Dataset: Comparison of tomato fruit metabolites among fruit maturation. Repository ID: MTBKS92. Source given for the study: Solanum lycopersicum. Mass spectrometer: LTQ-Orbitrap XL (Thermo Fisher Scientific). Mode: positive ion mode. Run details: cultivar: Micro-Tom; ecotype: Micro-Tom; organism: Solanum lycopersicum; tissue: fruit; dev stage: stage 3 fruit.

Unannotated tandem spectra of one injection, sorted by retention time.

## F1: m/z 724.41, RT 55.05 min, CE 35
peaks = [(246.63, 1.00), (247.65, 0.45), (478.71, 0.08), (689.47, 0.05), (477.61, 0.04), (706.67, 0.03), (443.48, 0.03)]

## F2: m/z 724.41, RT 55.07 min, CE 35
peaks = [(246.58, 1.00), (477.73, 0.07), (688.48, 0.04)]

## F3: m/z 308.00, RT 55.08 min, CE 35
peaks = [(290.79, 1.00), (284.82, 0.22), (280.09, 0.15)]

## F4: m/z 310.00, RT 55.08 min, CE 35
peaks = [(291.69, 1.00), (297.81, 0.20), (289.71, 0.09)]

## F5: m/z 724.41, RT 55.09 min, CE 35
peaks = [(246.64, 1.00), (247.69, 0.47), (478.65, 0.08), (689.64, 0.04), (477.67, 0.04), (724.71, 0.03)]

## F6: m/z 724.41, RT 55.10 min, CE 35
peaks = [(246.71, 1.00), (477.74, 0.09), (688.26, 0.04)]

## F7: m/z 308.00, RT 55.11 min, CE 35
peaks = [(286.86, 1.00), (265.73, 0.65), (288.87, 0.45)]

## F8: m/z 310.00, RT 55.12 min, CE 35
peaks = [(291.91, 1.00), (289.29, 0.90), (306.96, 0.19), (273.99, 0.14), (292.73, 0.07), (179.86, 0.06), (282.95, 0.05)]

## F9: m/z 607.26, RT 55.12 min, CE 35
peaks = [(606.96, 1.00)]

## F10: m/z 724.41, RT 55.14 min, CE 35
peaks = [(246.57, 1.00), (477.78, 0.07), (688.10, 0.04)]

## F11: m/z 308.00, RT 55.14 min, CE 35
peaks = [(266.94, 1.00), (271.18, 0.91), (271.82, 0.88), (195.82, 0.80), (233.90, 0.73), (272.79, 0.66), (290.79, 0.65), (291.73, 0.47)]

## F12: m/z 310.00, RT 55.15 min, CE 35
peaks = [(292.02, 1.00)]

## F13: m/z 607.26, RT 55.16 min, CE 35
peaks = [(606.82, 1.00)]

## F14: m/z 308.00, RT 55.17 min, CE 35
peaks = [(290.86, 1.00), (271.99, 0.55), (289.72, 0.43), (289.06, 0.29), (279.71, 0.21), (247.78, 0.11)]

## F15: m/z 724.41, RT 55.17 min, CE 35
peaks = [(246.64, 1.00), (477.70, 0.09)]

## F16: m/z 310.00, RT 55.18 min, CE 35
peaks = [(291.74, 1.00), (267.73, 0.44), (296.82, 0.37), (292.70, 0.34), (279.91, 0.31), (178.86, 0.06), (263.72, 0.04)]

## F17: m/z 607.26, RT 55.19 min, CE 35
peaks = [(606.91, 1.00)]

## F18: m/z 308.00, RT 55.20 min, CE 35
peaks = [(290.73, 1.00), (272.04, 0.93), (267.76, 0.70), (273.08, 0.67), (279.74, 0.49)]

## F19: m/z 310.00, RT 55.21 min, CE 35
peaks = [(293.02, 1.00), (291.87, 0.82), (274.85, 0.19), (273.89, 0.16), (252.03, 0.13), (291.21, 0.12), (150.81, 0.11), (264.74, 0.06), (263.33, 0.05)]

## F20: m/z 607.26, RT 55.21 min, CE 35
peaks = [(606.88, 1.00)]

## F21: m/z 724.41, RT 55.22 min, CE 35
peaks = [(246.58, 1.00), (477.56, 0.09), (688.44, 0.04)]

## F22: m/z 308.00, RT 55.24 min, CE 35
peaks = [(298.71, 1.00), (279.75, 0.92), (280.76, 0.16), (265.80, 0.16), (249.97, 0.08)]

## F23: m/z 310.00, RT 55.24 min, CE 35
peaks = [(291.89, 1.00), (293.11, 0.96), (281.91, 0.53)]

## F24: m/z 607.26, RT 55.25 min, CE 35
peaks = [(606.91, 1.00)]

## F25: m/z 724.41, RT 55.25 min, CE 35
peaks = [(246.65, 1.00), (477.68, 0.07), (442.55, 0.03)]

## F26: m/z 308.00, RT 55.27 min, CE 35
peaks = [(289.97, 1.00), (249.94, 0.25), (180.95, 0.21), (262.22, 0.15), (279.72, 0.06)]

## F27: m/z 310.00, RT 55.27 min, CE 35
peaks = [(292.83, 1.00), (291.99, 0.85), (308.04, 0.49), (288.72, 0.29), (291.20, 0.18), (289.71, 0.18), (96.91, 0.16), (283.74, 0.15)]

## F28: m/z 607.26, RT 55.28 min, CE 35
peaks = [(606.90, 1.00)]

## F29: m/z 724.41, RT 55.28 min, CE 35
peaks = [(246.59, 1.00), (477.72, 0.07), (688.67, 0.04), (705.98, 0.04), (688.05, 0.03)]

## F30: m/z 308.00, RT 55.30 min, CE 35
peaks = [(307.61, 1.00), (272.77, 0.01), (233.03, 0.01), (290.77, 0.01)]
